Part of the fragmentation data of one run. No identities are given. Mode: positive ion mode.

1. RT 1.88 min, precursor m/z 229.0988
229.098|448 207.109|41 182.098|63 181.949|44 181.093|999 167.910|36 153.098|237 148.089|29 125.066|282 98.053|49

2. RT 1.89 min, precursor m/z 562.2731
562.281|891 348.141|694 296.195|999 249.071|334 215.134|637 215.105|285 197.126|325 187.141|420 173.122|619 86.088|380

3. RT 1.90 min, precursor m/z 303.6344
296.112|161 205.095|191 192.077|174 157.132|604 132.099|152 130.060|756 120.075|148 112.082|139 86.088|999 84.076|152

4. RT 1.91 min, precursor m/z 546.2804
400.222|136 399.232|429 360.191|148 300.154|999 247.131|376 201.129|142 187.067|444 181.096|160 159.072|154 86.091|244

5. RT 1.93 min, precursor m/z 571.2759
385.175|207 367.168|205 341.184|124 268.095|178 262.104|118 240.091|154 201.118|207 199.066|116 187.104|999 185.054|307

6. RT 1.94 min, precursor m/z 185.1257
185.125|999 179.981|35 157.128|173 141.957|29 140.102|38 132.985|43 118.966|36 114.086|81 87.092|45 86.088|484

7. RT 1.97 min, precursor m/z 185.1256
185.124|999 160.969|56 157.126|118 148.955|64 140.099|153 115.957|48 114.083|53 112.105|134 104.059|66 86.087|301

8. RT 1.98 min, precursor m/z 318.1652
300.170|261 286.167|999 244.160|324 150.055|363 148.056|375 143.112|375 142.083|371 130.062|258 129.096|207 84.068|297

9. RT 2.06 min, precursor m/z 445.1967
299.128|204 219.133|258 201.117|198 147.073|999 142.085|288 133.058|185 130.045|692 102.047|524 86.086|236 84.035|611

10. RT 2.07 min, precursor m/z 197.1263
197.123|999 195.114|51 175.970|59 174.968|79 162.110|96 154.071|159 147.087|51 141.136|91 124.106|204 97.058|74

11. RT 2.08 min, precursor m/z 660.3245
660.327|999 657.334|263 513.281|110 490.218|143 391.150|146 259.099|125 244.093|283 157.092|131 148.055|93 130.045|135

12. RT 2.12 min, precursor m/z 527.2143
527.214|454 430.238|237 429.235|999 428.143|359 330.164|477 299.102|473 229.117|401 201.121|609 102.049|314 86.088|396

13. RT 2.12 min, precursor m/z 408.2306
323.201|101 213.122|999 201.121|78 199.139|83 171.144|60 129.098|143 116.063|105 102.050|55 86.089|59 84.073|53

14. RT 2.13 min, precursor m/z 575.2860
575.286|999 429.222|209 428.214|476 331.161|315 288.189|887 245.128|419 217.133|484 216.122|417 213.124|708 86.090|413

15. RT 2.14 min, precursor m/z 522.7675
522.767|246 356.190|170 332.146|999 242.148|247 240.135|191 235.093|197 148.057|274 129.098|358 86.088|888 84.073|200

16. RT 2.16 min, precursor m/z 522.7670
522.767|261 472.242|202 333.149|229 332.146|999 242.148|202 235.091|196 185.088|294 148.056|236 86.089|635 84.074|168

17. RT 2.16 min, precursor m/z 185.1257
185.126|999 160.966|36 157.128|101 140.102|157 137.037|27 129.061|44 126.046|33 114.084|78 112.106|61 86.090|196

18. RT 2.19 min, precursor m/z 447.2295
447.230|999 432.235|308 378.204|289 366.203|472 342.188|502 316.184|879 229.098|348 183.145|457 104.045|320 86.088|506

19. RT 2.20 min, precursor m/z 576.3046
576.300|603 428.216|218 419.720|276 314.172|999 266.125|274 245.126|169 235.119|212 217.118|293 155.089|220 110.064|269

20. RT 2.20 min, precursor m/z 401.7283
396.263|96 299.209|199 245.131|128 244.127|999 227.102|141 147.072|355 136.070|187 130.044|106 129.097|199 84.073|351

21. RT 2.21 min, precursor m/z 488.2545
488.254|999 406.236|221 341.184|738 245.128|595 244.130|655 217.131|287 216.122|245 147.070|272 120.074|397 86.089|338

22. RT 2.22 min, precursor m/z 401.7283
396.262|85 299.208|254 261.123|93 245.131|105 244.127|999 227.102|156 147.072|257 136.070|176 129.097|107 84.073|288

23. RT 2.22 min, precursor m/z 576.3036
576.298|444 428.218|340 331.160|317 314.170|999 266.124|199 245.127|316 235.117|193 217.119|232 120.075|302 110.064|194

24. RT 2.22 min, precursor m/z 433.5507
389.162|188 388.671|450 388.169|999 314.172|201 310.141|244 221.103|278 217.116|714 110.065|244 86.089|730 84.037|260

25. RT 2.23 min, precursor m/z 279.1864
256.170|63 231.154|52 230.150|252 185.162|48 129.097|605 116.064|999 86.089|255 85.074|41 84.073|392 84.035|41

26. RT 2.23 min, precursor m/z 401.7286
396.261|131 299.210|206 245.131|110 244.128|999 147.073|364 136.071|430 129.097|221 120.074|121 86.090|179 84.073|489

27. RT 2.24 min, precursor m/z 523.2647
275.122|176 257.116|117 247.109|114 243.108|127 217.117|999 130.044|133 129.096|209 104.048|123 86.089|265 84.072|174

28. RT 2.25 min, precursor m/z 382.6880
341.683|354 259.075|287 244.165|999 217.129|272 196.058|317 195.074|324 167.077|408 110.065|502 102.047|271 84.037|260

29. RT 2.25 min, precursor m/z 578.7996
578.797|801 576.295|248 575.292|137 331.164|142 314.171|172 226.117|223 217.116|999 209.091|186 139.082|244 129.097|180

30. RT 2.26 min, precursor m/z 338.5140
312.153|186 245.165|129 244.164|999 240.124|202 226.126|208 217.132|149 147.108|195 129.097|197 110.065|662 84.073|302

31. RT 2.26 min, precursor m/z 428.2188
397.166|188 380.675|346 380.173|999 363.176|194 314.171|259 269.105|402 217.117|488 110.065|561 86.088|264 84.037|209

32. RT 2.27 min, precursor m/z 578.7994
578.800|999 577.298|193 576.809|188 576.299|609 575.285|337 428.213|218 314.171|485 245.127|248 226.117|212 217.117|993

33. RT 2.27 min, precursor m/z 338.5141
312.152|143 298.155|158 244.165|999 240.125|187 226.127|263 147.108|204 129.097|200 120.075|144 110.065|745 84.073|288

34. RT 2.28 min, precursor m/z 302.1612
261.123|361 244.128|999 227.104|428 197.127|924 169.130|443 147.071|336 136.070|881 130.043|642 86.087|518 84.036|426

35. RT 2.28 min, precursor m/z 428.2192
380.675|416 380.173|999 314.171|258 269.104|428 217.116|571 211.143|260 183.147|262 110.064|560 86.089|371 84.037|293

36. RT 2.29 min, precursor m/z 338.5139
266.161|157 244.163|749 240.126|145 226.126|252 147.109|198 129.097|231 120.075|211 116.064|328 110.065|999 84.073|453

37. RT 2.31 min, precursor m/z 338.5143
274.154|166 244.165|886 217.131|212 147.110|193 130.081|178 129.098|264 120.075|219 116.065|374 110.065|999 84.073|394

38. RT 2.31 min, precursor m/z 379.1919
263.140|217 235.142|339 227.099|308 217.084|277 199.105|229 185.088|379 157.094|933 136.070|729 120.062|266 86.089|999

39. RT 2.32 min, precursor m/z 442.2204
245.076|563 231.095|448 217.079|448 203.101|999 129.097|547 116.065|645 110.065|846 102.049|428 86.088|797 84.037|879

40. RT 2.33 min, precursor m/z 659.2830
659.284|999 641.271|146 513.210|215 398.185|239 294.123|320 229.117|264 203.101|376 201.119|170 159.088|454 86.089|179

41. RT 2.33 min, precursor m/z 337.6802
261.123|139 245.131|107 244.128|999 233.127|154 227.101|102 171.110|167 147.072|162 143.113|707 136.071|64 130.045|114

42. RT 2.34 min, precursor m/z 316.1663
272.135|999 229.153|454 227.109|130 213.085|218 200.146|158 188.091|279 183.121|194 112.081|175 104.046|200 84.036|140

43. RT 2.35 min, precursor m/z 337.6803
261.122|132 245.131|104 244.128|999 233.127|144 227.102|134 171.109|196 147.072|235 143.113|716 136.070|141 130.045|168

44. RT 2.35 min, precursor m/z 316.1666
272.135|999 240.133|153 229.154|318 200.147|210 183.119|135 130.046|208 129.097|248 120.075|211 86.089|154 84.037|215

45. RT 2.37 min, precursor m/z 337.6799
245.130|124 244.128|999 233.131|235 171.110|183 147.070|196 143.114|610 136.072|122 130.045|137 120.076|129 84.036|126

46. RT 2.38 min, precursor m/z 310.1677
245.153|112 244.164|999 226.152|68 217.133|171 147.109|189 130.080|102 129.097|152 120.076|198 104.046|837 84.072|171

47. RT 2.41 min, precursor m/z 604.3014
604.301|999 490.240|91 489.237|358 360.194|97 261.122|122 233.126|91 227.102|111 197.126|79 169.130|132 136.071|142

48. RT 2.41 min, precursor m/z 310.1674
245.164|133 245.128|196 244.165|999 226.156|109 217.130|163 147.111|135 129.096|102 120.075|122 104.046|852 84.072|145

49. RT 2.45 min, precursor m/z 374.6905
245.147|133 244.165|999 233.095|461 226.154|96 217.132|180 215.083|133 185.089|333 167.078|671 147.109|118 104.046|111

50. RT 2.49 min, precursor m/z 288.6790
252.151|43 251.150|373 224.154|40 223.154|340 178.131|218 138.061|46 116.065|663 111.068|40 110.065|999 86.089|252

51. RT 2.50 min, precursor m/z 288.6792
252.152|76 251.149|584 224.158|52 223.154|426 178.131|204 138.061|46 117.068|56 116.065|919 110.065|999 86.089|322

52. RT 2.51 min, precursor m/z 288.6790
252.152|80 251.149|580 224.156|58 223.154|404 178.131|197 117.068|61 116.065|926 111.067|54 110.065|999 86.089|319

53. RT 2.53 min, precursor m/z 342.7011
243.133|999 230.112|464 229.155|116 215.139|331 214.149|112 213.156|95 213.086|501 185.163|178 133.056|180 86.089|813

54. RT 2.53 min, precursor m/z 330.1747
268.166|321 245.115|999 227.100|158 217.132|568 171.108|170 169.094|130 148.056|264 143.114|240 120.075|354 102.048|120

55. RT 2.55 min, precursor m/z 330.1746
268.165|445 245.115|999 227.100|239 217.132|776 171.108|424 148.056|462 143.112|441 130.044|265 120.075|535 86.089|239

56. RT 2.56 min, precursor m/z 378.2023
243.135|139 230.111|172 229.154|540 212.101|462 203.067|172 183.144|152 167.077|172 120.073|275 86.089|999 84.037|185

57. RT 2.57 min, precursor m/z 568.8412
468.247|49 339.204|82 231.114|127 230.112|999 226.118|155 213.085|91 198.122|51 129.097|62 115.081|35 86.089|50

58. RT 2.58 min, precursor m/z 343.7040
229.153|999 214.128|389 186.133|179 169.104|254 142.093|199 127.080|131 120.075|157 116.065|254 112.078|157 86.088|248

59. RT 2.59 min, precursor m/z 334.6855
309.150|158 229.154|716 229.112|235 212.101|692 202.126|188 201.120|999 184.106|294 167.080|278 143.113|265 86.089|885

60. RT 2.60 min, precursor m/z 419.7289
399.204|116 365.219|275 337.223|273 245.128|143 231.115|116 230.112|999 217.132|167 213.085|99 183.146|114 155.078|213

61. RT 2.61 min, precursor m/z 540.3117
417.741|101 308.198|115 228.133|232 216.140|113 215.138|999 200.137|662 183.146|111 155.113|114 141.098|84 86.088|180

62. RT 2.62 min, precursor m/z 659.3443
659.344|999 657.326|92 491.253|120 344.182|421 229.117|104 227.102|136 199.105|185 169.093|170 141.097|207 120.075|112

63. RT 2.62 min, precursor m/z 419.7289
365.219|316 338.226|125 337.224|308 245.130|149 231.119|86 230.112|999 217.129|208 213.084|141 155.078|236 120.076|89

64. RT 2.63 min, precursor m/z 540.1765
316.107|76 308.120|87 228.076|180 216.087|101 215.083|999 200.087|682 183.099|120 155.074|98 141.061|76 86.067|221

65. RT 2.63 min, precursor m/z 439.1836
439.184|921 326.126|428 325.152|82 324.147|740 229.097|396 212.093|72 211.089|999 183.100|550 116.035|214 86.067|532

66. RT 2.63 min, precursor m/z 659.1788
659.178|999 657.160|131 491.129|111 344.096|387 245.054|133 227.043|122 199.057|114 169.051|159 141.061|138 120.044|145

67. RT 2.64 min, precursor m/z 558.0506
362.016|25 361.014|203 360.012|999 327.044|18 296.047|23 264.008|27 263.006|183 199.041|28 195.013|13 171.060|26

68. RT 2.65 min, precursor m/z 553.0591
437.519|37 360.012|254 327.046|167 326.044|999 325.023|40 263.006|121 229.038|293 228.018|66 200.036|119 86.045|40

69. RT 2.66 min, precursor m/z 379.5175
344.008|615 268.030|440 245.003|750 226.986|469 217.022|957 171.023|510 143.041|763 120.014|602 118.021|999 101.997|370

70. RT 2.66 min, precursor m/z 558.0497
362.014|23 361.013|199 360.011|999 328.049|18 327.044|21 326.045|19 264.009|31 263.005|238 199.041|31 171.061|33

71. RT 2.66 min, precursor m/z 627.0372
627.036|862 384.039|199 383.036|999 286.032|146 245.003|72 229.037|470 217.022|160 154.999|210 127.016|129 120.014|91

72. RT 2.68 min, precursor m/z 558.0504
361.012|242 360.012|999 327.049|27 296.050|29 264.006|58 263.006|319 229.040|64 199.042|29 171.060|57 125.987|24

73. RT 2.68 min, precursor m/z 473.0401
473.039|112 376.035|64 245.003|111 230.041|117 229.038|999 217.022|200 211.036|31 120.014|68 116.004|36 86.045|68

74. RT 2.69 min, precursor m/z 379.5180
344.009|698 268.031|584 245.004|638 229.002|354 226.986|571 217.023|768 143.040|579 120.014|416 118.020|999 101.997|538

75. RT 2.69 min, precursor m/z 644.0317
588.010|331 531.034|156 530.033|567 344.011|527 301.998|160 229.039|999 217.022|163 199.004|184 154.998|245 127.017|152

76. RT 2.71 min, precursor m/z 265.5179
229.026|125 186.010|283 172.983|131 154.998|999 127.016|345 127.000|174 121.014|164 120.014|200 115.021|187 86.046|933

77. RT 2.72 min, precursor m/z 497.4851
247.964|62 243.968|60 233.012|78 230.944|59 184.960|114 136.003|244 120.014|132 116.006|999 101.013|59 86.046|70

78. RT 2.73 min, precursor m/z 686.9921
685.026|120 441.030|101 440.032|372 230.041|146 229.038|999 216.972|181 211.993|150 184.996|105 166.994|132 120.015|177

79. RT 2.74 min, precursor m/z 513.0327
455.039|102 342.012|95 245.993|106 244.990|999 226.987|76 217.024|115 199.041|115 171.060|284 120.014|129 83.994|56

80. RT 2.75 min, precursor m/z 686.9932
685.020|311 684.036|228 440.038|279 326.039|176 230.043|192 229.994|293 229.039|999 216.975|194 215.031|167 86.045|205

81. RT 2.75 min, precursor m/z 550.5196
326.046|281 263.008|218 244.999|211 229.997|999 229.038|278 215.028|299 155.001|251 136.002|428 86.044|229 83.995|194

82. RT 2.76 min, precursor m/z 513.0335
455.042|132 344.011|102 342.014|136 244.990|999 226.990|140 217.024|140 199.044|167 199.006|107 171.060|335 120.014|183

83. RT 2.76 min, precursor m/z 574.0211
473.045|174 362.024|171 326.043|204 229.038|218 214.992|344 187.012|697 142.010|154 116.007|999 110.010|644 86.045|215

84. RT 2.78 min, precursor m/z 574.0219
475.513|210 475.011|460 474.509|999 426.005|77 229.035|71 199.043|82 187.012|124 171.061|203 116.005|171 110.010|91

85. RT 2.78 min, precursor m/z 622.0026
457.004|411 344.969|161 343.977|920 230.005|152 229.036|189 229.003|336 201.022|999 120.013|171 116.005|163 86.045|250

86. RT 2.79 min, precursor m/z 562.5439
344.011|999 342.012|256 292.020|226 226.988|474 217.024|231 199.042|406 199.006|345 171.060|590 120.015|258 118.022|348

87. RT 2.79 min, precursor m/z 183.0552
183.057|276 161.015|53 158.056|23 157.059|138 156.056|999 153.025|32 132.891|21 122.996|20 85.014|45 81.022|24

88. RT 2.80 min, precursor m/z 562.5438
344.011|999 342.011|218 292.020|228 226.988|430 217.024|217 199.043|376 199.006|317 171.060|577 120.015|237 118.021|343

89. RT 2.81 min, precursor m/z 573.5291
507.991|39 475.514|144 475.010|612 474.509|999 426.004|65 344.010|43 199.040|69 171.061|213 120.017|30 86.045|42

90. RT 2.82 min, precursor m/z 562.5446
455.041|258 344.011|999 245.004|332 226.989|541 217.023|250 199.042|506 199.007|333 171.061|709 120.015|319 118.022|565

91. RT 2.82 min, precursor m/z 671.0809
671.078|90 474.047|319 473.042|999 376.035|61 244.991|65 244.006|61 217.028|148 199.045|61 125.989|85 120.012|89

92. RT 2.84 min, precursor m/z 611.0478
296.051|128 245.993|100 244.992|999 229.038|240 197.035|214 169.043|97 125.986|89 120.017|125 101.013|114 86.047|151

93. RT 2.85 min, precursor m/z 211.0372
211.037|999 206.972|42 183.054|139 153.995|51 148.978|59 138.056|42 108.985|52 98.001|77 87.051|108 86.046|420

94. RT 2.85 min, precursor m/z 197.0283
197.031|999 182.038|51 172.884|81 169.047|303 153.991|85 124.044|218 98.004|278 94.011|85 92.995|137

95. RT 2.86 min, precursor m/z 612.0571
584.052|168 583.033|452 455.036|190 344.012|999 326.014|207 298.066|328 244.991|368 226.983|211 199.043|931 171.065|164

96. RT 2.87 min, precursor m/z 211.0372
211.037|999 194.024|61 190.962|44 188.994|89 154.997|44 153.987|91 138.057|100 114.028|109 98.006|61 86.046|83

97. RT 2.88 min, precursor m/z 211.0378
211.038|999 194.015|67 187.979|54 183.055|172 155.077|44 153.987|35 153.967|43 125.972|44 114.029|57 86.047|65

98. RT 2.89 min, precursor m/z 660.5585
583.038|134 345.012|167 344.012|999 342.015|140 296.057|206 226.988|313 197.025|207 169.042|139 159.009|157 86.046|110

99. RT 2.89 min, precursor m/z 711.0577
673.019|272 583.036|359 456.043|311 428.997|350 428.009|303 344.014|999 331.000|307 298.029|454 125.988|298 120.017|307

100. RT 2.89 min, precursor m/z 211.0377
211.039|999 195.029|69 194.014|84 185.073|62 183.055|190 149.869|72 138.051|94 114.029|89 98.006|57 86.044|104

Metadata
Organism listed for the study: Homo sapiens
Acquired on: maXis
Preparation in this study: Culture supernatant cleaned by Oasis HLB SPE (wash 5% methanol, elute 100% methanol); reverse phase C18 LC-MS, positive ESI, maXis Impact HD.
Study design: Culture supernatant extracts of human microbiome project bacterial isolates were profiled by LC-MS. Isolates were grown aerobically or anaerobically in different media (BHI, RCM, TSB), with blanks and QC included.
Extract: SPE, 100% methanol elution
Setting: aerobic
Material: culture supernatant
Medium: tryptic soy broth
Strain: Citrobacter sp. 30 2
Method: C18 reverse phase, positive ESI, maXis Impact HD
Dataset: HMP cultures full set
